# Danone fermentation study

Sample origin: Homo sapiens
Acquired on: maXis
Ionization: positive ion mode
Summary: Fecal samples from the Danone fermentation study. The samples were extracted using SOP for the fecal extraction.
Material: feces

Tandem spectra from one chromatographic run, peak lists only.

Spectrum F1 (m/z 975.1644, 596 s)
intense [25-100%]: m/z 975.167
moderate [5-25%]: m/z 87.045 99.081 175.130 186.127 737.501 911.587 919.308 951.664 952.676 970.635 971.203 971.676 972.180 972.690 973.191
faint [0-5%]: m/z 101.095 117.089 234.177 331.212 373.250 447.302 619.393 621.400 735.489 853.600 952.174 971.726

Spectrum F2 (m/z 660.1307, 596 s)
intense [25-100%]: m/z 117.092 175.132 657.440 657.779 658.112 658.444
moderate [5-25%]: m/z 87.046 186.126 214.138 233.170 247.156 247.833 267.179 305.874 309.281 380.251 409.268 438.287 445.280 447.297 467.303 496.330 503.315 563.369 621.413 633.434 656.774 657.364

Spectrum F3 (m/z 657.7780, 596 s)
intense [25-100%]: m/z 657.774
moderate [5-25%]: m/z 81.030 99.082 101.097 115.074 117.093 175.130 186.123 228.821 233.178 255.158 273.191 337.105 351.226 379.221 380.241 405.790 409.268 437.276 438.289 445.281 447.285 467.814 505.336 516.340 563.384 654.443 656.121

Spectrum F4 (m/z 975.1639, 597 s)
intense [25-100%]: m/z 975.170
moderate [5-25%]: m/z 101.096 117.090 157.120 175.127 186.130 233.172 302.212 621.436 972.184 972.691 973.178 973.214
faint [0-5%]: m/z 215.146 296.194 322.220 387.231 417.240 447.289 503.328 649.406 735.488 737.516 782.758 853.561 923.646 951.653 952.140

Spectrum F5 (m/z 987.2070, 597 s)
intense [25-100%]: m/z 987.208
moderate [5-25%]: m/z 87.043 117.091 175.131 233.174 291.217 331.219 445.269 447.290 505.337 563.382 621.404 679.465 680.476 737.503 795.549 851.592 853.577 902.102 903.117 966.164 969.674 983.655 984.743 985.278
faint [0-5%]: m/z 97.063 912.625 985.687

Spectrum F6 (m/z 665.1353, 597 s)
intense [25-100%]: m/z 81.031 99.081 101.095 115.075 117.092 157.122 175.130 186.123 215.146 233.177 247.831 267.176 305.872 313.201 325.223 363.920 365.137 371.242 389.256 409.272 447.289 467.307 496.335 563.383 621.417 660.133 662.963 663.459

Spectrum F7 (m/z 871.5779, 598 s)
intense [25-100%]: m/z 533.256 592.264 593.275 594.282 871.576
moderate [5-25%]: m/z 115.077 157.123 206.140 256.169 291.226 365.115 459.214 460.217 489.228 519.251 534.257 559.528 628.406 679.463 777.529 779.804 795.537 867.560 867.721 867.906 868.571 868.908 869.847

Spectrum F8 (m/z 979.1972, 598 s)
intense [25-100%]: m/z 117.090 175.133 974.666 975.169 975.673 976.159
moderate [5-25%]: m/z 81.030 87.042 101.094 186.124 233.174 264.187 273.185 331.205 360.250 389.257 619.408 621.417 677.437 737.498 795.545 853.584 911.627 952.149 952.669 967.661 974.596 976.669

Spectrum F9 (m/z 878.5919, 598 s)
intense [25-100%]: m/z 878.595
moderate [5-25%]: m/z 99.084 313.190 337.109 358.266 427.155 583.385 612.419 670.449 713.499 795.551 826.559 855.460 855.592 873.620 874.110 874.595 875.100 875.603 875.669 875.700 876.120 876.620
faint [0-5%]: m/z 243.063 467.813 599.478 710.517 875.482

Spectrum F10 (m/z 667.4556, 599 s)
intense [25-100%]: m/z 667.457
moderate [5-25%]: m/z 117.090 665.800
faint [0-5%]: m/z 81.032 87.044 99.081 101.097 175.134 186.124 215.146 233.175 244.167 247.832 267.177 273.188 286.859 302.209 305.873 325.220 389.255 409.269 438.290 447.293 467.307 467.811 563.376 621.420 660.461

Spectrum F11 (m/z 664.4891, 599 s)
intense [25-100%]: m/z 81.031 99.082 117.091 175.135 186.123 215.144 233.174 244.167 247.832 267.177 273.186 302.213 305.871 325.216 371.241 380.249 389.256 409.261 409.774 429.286 438.285 447.292 467.308 467.811 505.335 563.371 564.390 621.425

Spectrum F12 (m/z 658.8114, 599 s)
intense [25-100%]: m/z 81.032 87.044 99.083 101.095 115.075 117.092 175.132 186.123 215.142 227.812 233.172 244.166 247.830 267.176 273.188 302.205 331.211 380.245 389.255 409.259 409.770 438.291 447.290 467.305 496.326 496.833 505.336 621.424

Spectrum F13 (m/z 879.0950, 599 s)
intense [25-100%]: m/z 876.122 876.616 879.104
moderate [5-25%]: m/z 99.078 101.097 215.159 233.177 274.191 583.897 594.283 670.463 826.579 853.578 856.009 856.110 874.615 875.116 875.617 876.950 877.118
faint [0-5%]: m/z 157.123 236.166 496.335 496.852 505.320 737.502 744.247 783.569

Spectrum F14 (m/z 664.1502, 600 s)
intense [25-100%]: m/z 81.031 99.080 101.096 117.091 175.132 186.124 215.144 233.178 244.165 247.831 248.166 267.180 273.184 305.873 325.220 351.223 363.915 380.247 389.253 409.273 438.287 447.292 467.314 496.333 505.335 563.375 621.414 660.463

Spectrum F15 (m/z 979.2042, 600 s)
intense [25-100%]: m/z 87.044 117.092 175.133 233.173 679.457 853.591 974.663 975.166 975.672 976.169
moderate [5-25%]: m/z 81.030 101.099 159.137 215.145 273.187 291.217 299.735 302.205 331.232 360.254 447.291 505.343 563.376 680.465 737.502 795.543 976.669 977.684

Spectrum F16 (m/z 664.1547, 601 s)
intense [25-100%]: m/z 81.032 87.045 99.080 117.092 157.122 175.133 186.124 215.145 233.176 244.168 247.829 267.176 286.860 305.870 306.206 325.215 389.250 409.266 438.289 447.295 467.310 467.810 505.336 525.349 525.856 563.378 621.423 661.450

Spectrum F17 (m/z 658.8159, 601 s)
intense [25-100%]: m/z 81.031 115.076 117.091 157.105 175.132 244.166 247.830 267.177 273.192 286.858 351.226 371.249 380.244 389.250 409.260 429.284 438.288 447.294 467.312 467.815 496.331 505.336 525.357
moderate [5-25%]: m/z 87.045 101.095 186.123 331.207 438.793

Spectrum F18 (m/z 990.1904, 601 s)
intense [25-100%]: m/z 990.190
moderate [5-25%]: m/z 987.209 987.713 988.212 988.668
faint [0-5%]: m/z 87.044 117.090 157.123 175.132 233.173 244.166 447.294 505.337 563.375 621.421 679.460 737.504 738.500 793.540 795.543 853.578 911.623 912.631 965.666 966.174 969.674 986.185 986.688

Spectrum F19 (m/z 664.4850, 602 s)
intense [25-100%]: m/z 81.032 99.081 117.091 157.103 157.122 175.131 186.124 215.147 233.178 244.168 247.826 267.179 273.186 302.210 305.873 325.223 380.247 389.251 409.270 438.287 447.295 467.309 496.329 505.334 563.379 621.417 622.420 660.467

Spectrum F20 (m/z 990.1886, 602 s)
intense [25-100%]: m/z 990.190
moderate [5-25%]: m/z 987.211 987.712 988.214 988.665
faint [0-5%]: m/z 87.044 99.082 175.133 389.249 447.288 505.337 563.377 564.379 621.418 679.462 737.500 795.546 853.584 854.587 911.626 912.633 965.661 966.160 969.674 986.187 986.691 987.591 988.528

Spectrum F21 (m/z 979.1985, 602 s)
intense [25-100%]: m/z 87.044 101.096 115.074 117.092 157.120 175.133 215.152 233.174 244.161 273.187 291.218 302.207 331.228 389.250 447.294 505.338 621.419 679.461 737.504 795.544 796.542 853.581 854.587 911.630 974.663 975.167 975.664 976.671

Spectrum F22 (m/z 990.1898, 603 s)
intense [25-100%]: m/z 990.191
moderate [5-25%]: m/z 987.206 987.710 988.213 988.668
faint [0-5%]: m/z 87.043 99.081 175.130 233.173 447.299 505.334 563.374 621.417 679.463 737.501 738.507 795.546 853.582 854.589 911.619 912.635 965.657 966.156 966.668 969.681 986.192 986.686 988.507

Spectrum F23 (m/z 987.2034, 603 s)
intense [25-100%]: m/z 679.462 987.208
moderate [5-25%]: m/z 81.031 87.043 117.092 175.134 389.248 447.292 505.334 563.377 621.416 622.420 680.462 737.504 738.501 795.551 796.546 853.587 854.598 911.635 965.661 966.154 966.666 969.669 970.673 983.715 984.724 985.225

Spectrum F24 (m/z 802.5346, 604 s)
intense [25-100%]: m/z 783.540 800.554 800.891 802.539
moderate [5-25%]: m/z 81.032 87.044 99.079 200.122 295.021 354.235 371.241 444.278 488.952 496.337 631.537 667.457 763.185 783.865 783.927 799.231 799.573 799.664 800.787 801.032

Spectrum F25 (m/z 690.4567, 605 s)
intense [25-100%]: m/z 667.451 667.794 668.130 686.804 687.140 687.471
moderate [5-25%]: m/z 101.068 117.094 169.076 206.138 337.105 365.132 485.280 525.295 623.179 626.746 631.858 643.446 667.679 668.457 668.791 677.605 679.942 687.344 688.163 688.449 688.490 690.451

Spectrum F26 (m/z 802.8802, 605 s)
intense [25-100%]: m/z 783.862 800.564 800.886 801.237 802.883
moderate [5-25%]: m/z 81.030 87.042 101.094 233.173 294.191 305.163 337.112 394.244 438.799 467.810 667.449 679.466 744.822 759.520 783.536 784.216 784.550 799.246 799.554 799.687 799.898 801.037

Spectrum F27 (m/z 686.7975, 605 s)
intense [25-100%]: m/z 667.457 667.790 668.124 686.804
moderate [5-25%]: m/z 157.122 193.100 233.179 325.225 337.109 364.245 583.383 589.599 652.471 667.726 668.456 677.253 679.453 680.790 683.407 683.448 684.446 684.812 684.933

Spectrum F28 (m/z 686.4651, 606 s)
intense [25-100%]: m/z 667.797 686.464
moderate [5-25%]: m/z 81.031 115.074 117.090 157.122 266.847 286.185 325.227 466.304 496.334 667.462 668.129 668.454 668.813 683.442 684.462 684.624 684.659 684.823 684.940
faint [0-5%]: m/z 438.182 643.011 668.086 683.505

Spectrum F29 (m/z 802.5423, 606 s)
intense [25-100%]: m/z 87.043 800.898 802.538
moderate [5-25%]: m/z 175.130 203.125 267.172 315.204 337.108 357.212 377.254 383.267 496.338 499.384 667.792 668.128 684.456 783.888 784.202 787.515 788.786 798.853 799.517 799.564 799.914 800.183 800.471 800.557 800.842

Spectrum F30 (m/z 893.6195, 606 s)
intense [25-100%]: m/z 893.620
moderate [5-25%]: m/z 87.043 99.079 175.133 206.135 286.191 437.278 463.833 539.245 557.396 563.378 629.318 667.786 777.536 799.636 814.592 841.575 841.923 889.719 889.930 891.125 891.650 891.707
faint [0-5%]: m/z 235.166 587.529 815.563 883.958 892.003
